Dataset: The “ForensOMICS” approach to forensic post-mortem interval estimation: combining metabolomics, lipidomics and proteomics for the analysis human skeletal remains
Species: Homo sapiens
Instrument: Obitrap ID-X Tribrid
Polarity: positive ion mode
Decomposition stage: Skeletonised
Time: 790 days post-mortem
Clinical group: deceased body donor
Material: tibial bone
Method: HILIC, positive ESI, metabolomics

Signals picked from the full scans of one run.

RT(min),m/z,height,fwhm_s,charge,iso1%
9.11,414.234,1.7e5,4,1,15
9.11,451.227,1.7e5,5,1,22
9.11,173.462,1.2e5,2,-,-
9.11,429.245,1.1e5,6,1,20
9.11,286.175,1.1e5,5,-,-
9.11,371.228,9.1e4,6,-,-
9.11,556.307,6.9e4,5,-,-
9.11,808.394,6.8e4,3,-,-
9.11,141.077,6.4e4,5,-,-
9.11,799.555,6.0e4,4,-,-
9.11,384.224,5.4e4,4,-,-
9.11,830.375,5.3e4,4,-,-
9.13,361.153,4.6e4,5,-,-
9.14,239.111,6.5e4,4,-,-
9.15,160.034,1.1e5,5,-,-
9.15,518.268,8.8e4,4,-,-
9.15,422.203,5.4e4,4,-,-
9.15,200.139,4.8e4,4,-,-
9.15,296.008,4.7e4,5,-,-
9.16,273.166,3.1e5,4,1,10
9.16,370.208,1.8e5,4,1,18
9.16,293.158,1.1e5,5,-,-
9.16,492.253,8.8e4,5,1,31
9.16,342.212,5.5e4,6,-,-
9.16,364.195,5.2e4,6,-,-
9.17,392.190,2.7e5,5,1,18
9.17,271.176,2.0e5,4,1,11
9.17,182.089,1.7e5,5,-,-
9.17,380.190,1.5e5,5,1,16
9.17,279.133,1.1e5,6,-,-
9.17,358.208,5.9e4,5,-,-
9.17,142.097,5.2e4,5,-,-
9.18,426.198,2.7e5,5,1,23
9.18,398.239,6.0e4,9,-,-
9.18,336.154,6.0e4,3,-,-
9.18,281.100,4.9e4,4,-,-
9.18,143.081,4.8e4,6,-,-
9.19,471.255,4.9e4,6,-,-
9.19,737.355,4.7e4,4,-,-
9.20,498.302,5.0e4,3,-,-
9.21,448.179,3.4e5,6,1,21
9.21,369.213,3.1e5,7,-,-
9.21,343.197,2.5e5,6,1,16
9.21,712.396,1.1e5,3,1,29
9.21,130.086,9.9e4,5,-,-
9.21,504.253,9.3e4,3,-,-
9.21,422.164,8.5e4,5,-,-
9.21,391.196,8.2e4,6,-,-
9.21,398.287,7.7e4,6,-,-
9.21,724.397,6.9e4,3,1,53
9.21,520.284,6.8e4,5,-,-
9.21,313.186,6.3e4,6,-,-
9.21,673.386,5.8e4,5,-,-
9.21,633.328,5.1e4,3,-,-
9.21,400.182,5.0e4,5,-,-
9.22,778.043,5.1e4,6,-,-
9.22,372.223,4.9e4,6,-,-
9.22,182.081,4.9e4,6,-,-
9.24,188.139,6.5e4,5,-,-
9.24,444.244,6.0e4,6,-,-
9.25,324.163,2.0e5,4,-,-
9.25,400.218,1.5e5,5,1,19
9.25,335.169,8.6e4,7,-,-
9.25,479.185,8.3e4,3,-,-
9.25,309.152,6.8e4,5,-,-
9.25,432.221,6.0e4,5,-,-
9.25,370.218,5.4e4,9,-,-
9.25,307.173,4.7e4,4,-,-
9.25,199.127,4.6e4,12,-,-
9.26,353.142,5.9e4,3,-,-
9.26,205.068,3.6e5,4,1,7
9.26,264.131,2.8e5,4,1,12
9.26,242.149,2.1e5,5,1,12
9.26,440.058,1.3e5,4,-,-
9.26,336.163,1.2e5,3,-,-
9.26,418.076,9.6e4,5,-,-
9.26,303.984,8.1e4,6,-,-
9.26,484.021,7.4e4,5,-,-
9.26,314.181,7.2e4,5,-,-
9.26,306.992,5.1e4,6,-,-
9.27,325.966,3.2e5,6,1,7
9.27,433.216,2.2e5,4,1,20
9.27,681.994,1.9e5,35,-,-
9.27,726.020,1.7e5,11,-,-
9.27,615.955,1.6e5,36,-,-
9.27,393.954,1.6e5,6,-,-
9.27,527.401,1.5e5,10,-,-
9.27,282.002,1.2e5,6,-,-
9.27,357.007,9.3e4,5,-,-
9.27,557.411,9.3e4,17,-,-
9.27,456.244,8.7e4,5,-,-
9.27,411.234,8.0e4,9,-,-
9.27,289.020,7.8e4,6,-,-
9.27,267.038,7.0e4,5,-,-
9.27,365.179,6.9e4,9,-,-
9.27,461.941,6.6e4,7,-,-
9.27,285.010,5.3e4,5,-,-
9.27,465.243,5.2e4,7,-,-
9.27,443.260,4.8e4,5,-,-
9.28,610.281,8.3e4,4,1,49
